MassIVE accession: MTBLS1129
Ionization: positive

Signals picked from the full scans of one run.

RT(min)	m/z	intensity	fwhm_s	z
10.61	463.743	3.0e4	2	2
10.61	362.255	2.9e4	2	-
10.61	689.553	2.7e4	2	1
10.61	392.777	2.7e4	2	-
10.61	748.527	2.6e4	3	-
10.61	771.607	2.5e4	2	-
10.61	522.390	2.4e4	2	1
10.61	386.761	2.4e4	2	-
10.61	395.757	2.3e4	2	2
10.61	364.257	2.2e4	2	-
10.61	380.267	2.2e4	2	2
10.61	797.623	2.0e4	2	-
10.61	405.790	2.0e4	2	2
10.61	404.783	2.0e4	2	2
10.61	838.624	2.0e4	2	-
10.61	702.539	2.0e4	2	-
10.61	716.513	1.9e4	2	-
10.61	394.750	1.9e4	2	-
10.61	753.540	1.8e4	2	-
10.61	383.787	1.7e4	2	2
10.61	336.218	1.7e4	1	-
10.61	575.503	1.7e4	3	1
10.61	477.755	1.6e4	2	-
10.61	740.527	1.5e4	2	-
10.61	410.762	1.4e4	2	2
10.61	601.514	1.4e4	2	1
10.61	822.636	1.3e4	2	-
10.61	331.841	1.3e4	2	-
10.61	373.267	1.2e4	1	-
10.61	701.537	1.2e4	2	-
10.61	731.600	1.2e4	2	-
10.61	476.312	1.2e4	3	-
10.61	736.586	1.2e4	2	-
10.61	339.217	1.1e4	2	-
10.61	385.277	1.1e4	2	-
10.61	456.756	1.0e4	2	-
10.61	387.273	9.5e3	2	2
10.61	384.785	8.8e3	3	-
10.61	370.754	8.6e3	3	-
10.61	594.480	8.6e3	2	-
10.61	806.078	8.4e3	2	-
10.61	369.740	8.2e3	3	-
10.61	772.061	8.1e3	2	-
10.61	729.585	8.1e3	2	-
10.61	363.276	8.1e3	2	-
10.61	606.448	7.7e3	1	-
10.61	611.538	7.5e3	2	-
10.61	264.268	7.3e3	3	-
10.61	159.945	7.1e3	1	-
10.61	502.496	6.5e3	3	-
10.61	450.736	5.9e3	3	-
10.61	692.558	5.8e3	1	-
10.61	788.042	5.4e3	2	-
10.61	599.499	5.3e3	3	-
10.61	436.776	5.0e3	2	-
10.61	609.525	4.8e3	2	-
10.61	528.307	4.7e3	3	-
10.61	343.284	3.7e4	2	2
10.61	381.741	2.7e4	2	2
10.61	603.533	2.6e4	3	-
10.61	577.517	2.2e4	3	1
10.61	627.531	2.2e4	3	-
10.61	143.979	1.4e4	2	-
10.61	378.751	1.2e4	3	-
10.61	472.733	1.1e4	2	-
10.61	717.585	1.1e4	2	-
10.61	421.226	1.1e4	2	2
10.61	347.817	1.0e4	11	-
10.61	422.227	1.0e4	2	2
10.61	628.543	8.9e3	3	-
10.61	471.719	8.8e3	2	-
10.61	639.283	8.4e3	3	-
10.61	395.247	8.1e3	3	-
10.61	293.679	8.1e3	2	-
10.61	629.550	7.0e3	4	-
10.61	625.514	6.9e3	2	-
10.61	803.512	5.9e3	3	-
10.61	564.404	5.5e3	2	-
10.61	360.849	5.1e3	3	-
10.61	173.928	4.7e3	13	-
10.62	98.960	3.9e4	4	-
10.62	247.891	2.4e4	8	-
10.62	379.250	1.8e4	1	-
10.62	100.955	1.6e4	4	-
10.62	605.553	1.4e4	3	1
10.62	242.913	1.3e4	4	-
10.62	335.164	1.0e4	2	-
10.62	379.758	9.4e3	3	-
10.62	167.986	9.0e3	2	-
10.62	472.235	4.9e3	2	-
10.62	341.304	4.9e3	3	-
10.62	165.987	3.3e4	3	-
10.62	163.989	2.4e4	2	-
10.62	124.956	1.7e4	4	-
10.62	407.758	1.7e4	3	-
10.62	406.751	1.0e4	2	-
10.62	299.888	1.0e4	3	-
10.62	303.882	7.3e3	8	-
10.63	369.351	2.5e4	4	-
10.63	943.397	2.3e4	1	1
10.63	941.391	1.2e4	1	1
10.63	971.415	7.9e3	1	-
10.63	241.884	3.0e4	2	-
10.63	225.911	2.5e4	3	1
10.63	174.954	2.2e4	3	-
10.63	91.504	9.6e3	6	-
10.63	197.915	9.2e3	3	-
10.63	238.943	8.3e3	3	-
10.63	237.862	6.7e3	2	-
10.63	254.912	6.2e3	2	-
10.63	213.888	4.4e3	3	-
10.64	131.928	3.0e4	3	-
10.64	90.506	2.3e4	6	-
10.64	133.927	1.3e4	3	-
10.64	163.097	8.7e3	5	-
10.64	279.092	7.5e3	38	-
10.64	99.511	7.2e3	6	-
10.64	149.081	6.8e3	5	-
10.64	127.965	6.5e3	3	-
10.64	108.961	5.9e3	7	-
10.64	101.949	5.8e3	7	-
10.64	117.957	5.6e3	6	-
10.64	245.914	5.0e3	6	-
10.64	201.974	4.9e3	3	-
10.64	169.977	2.8e4	25	-
10.64	184.001	1.7e4	10	-
10.64	111.983	1.6e4	16	-
10.64	115.962	1.6e4	6	-
10.64	258.887	1.2e4	18	-
10.64	125.081	1.2e4	7	-
10.64	165.112	8.6e3	5	-
10.64	156.985	8.0e3	5	-
10.64	148.086	6.4e3	5	-
10.65	278.891	1.0e4	5	-
10.65	186.954	8.8e3	7	-
10.65	129.952	6.2e3	39	-
10.66	61.007	8.7e3	8	-
10.66	149.955	6.7e3	7	-
10.66	136.462	5.0e3	8	-
10.66	98.512	7.0e3	21	-
10.67	68.993	1.2e4	18	-
10.67	276.895	8.5e3	5	-
10.67	81.520	2.7e4	8	-
10.67	275.888	1.6e4	10	-
10.67	118.064	1.2e4	11	-
10.67	73.531	4.6e3	10	-
10.68	271.916	2.6e4	35	-
10.68	82.013	7.5e3	14	-
10.68	189.961	5.4e3	6	-
10.69	392.815	1.1e4	7	-
10.69	239.966	1.5e4	6	-
10.70	219.899	3.0e4	6	-
10.70	112.955	2.5e4	14	-
10.70	167.011	2.2e4	17	-
10.70	260.922	2.1e4	8	-
10.70	123.040	1.6e4	15	-
10.70	297.875	8.4e3	13	-
10.70	156.040	7.4e3	12	-
10.70	89.939	4.6e3	14	-
10.70	176.970	8.1e3	14	-
10.70	237.907	6.4e3	6	-
10.71	208.942	3.0e4	16	-
10.71	236.939	1.0e4	35	-
10.71	272.933	7.5e3	12	-
10.71	244.946	5.5e3	10	-
10.71	56.966	4.4e3	12	-
10.72	273.955	6.2e3	2	-
10.73	167.548	4.6e3	19	-
10.73	148.976	6.3e3	16	-
10.74	171.992	1.5e4	20	-
10.74	218.148	4.7e3	3	1
10.77	218.151	4.8e3	9	-
10.79	261.898	4.9e3	5	-
10.80	302.926	7.6e3	17	-
10.80	259.892	4.4e3	3	2
10.80	115.963	4.9e3	3	-
10.81	218.974	1.3e4	22	-
10.84	275.888	4.4e3	2	-
10.86	261.895	4.7e3	2	-
10.88	248.900	5.4e3	36	-
10.89	276.895	8.6e3	33	-
10.92	126.955	7.7e3	31	-
10.92	234.946	7.3e3	12	-
10.93	318.898	8.2e3	23	-
10.93	258.887	9.5e3	15	-
10.94	114.965	1.1e4	40	-
10.95	111.969	1.2e4	24	-
10.95	145.955	5.8e3	29	-
10.95	166.468	4.4e3	23	-
10.97	255.942	1.0e4	6	-
10.97	259.895	8.3e3	6	-
10.97	261.898	5.0e3	9	-
10.97	142.971	1.2e4	2	-
10.99	334.870	6.0e3	22	-
11.00	259.892	7.9e3	15	-
11.00	88.953	2.1e4	1	-
11.00	198.939	1.5e4	1	-
11.00	77.038	1.0e4	1	-
11.00	88.021	1.0e4	3	-
11.00	280.097	9.2e3	2	-
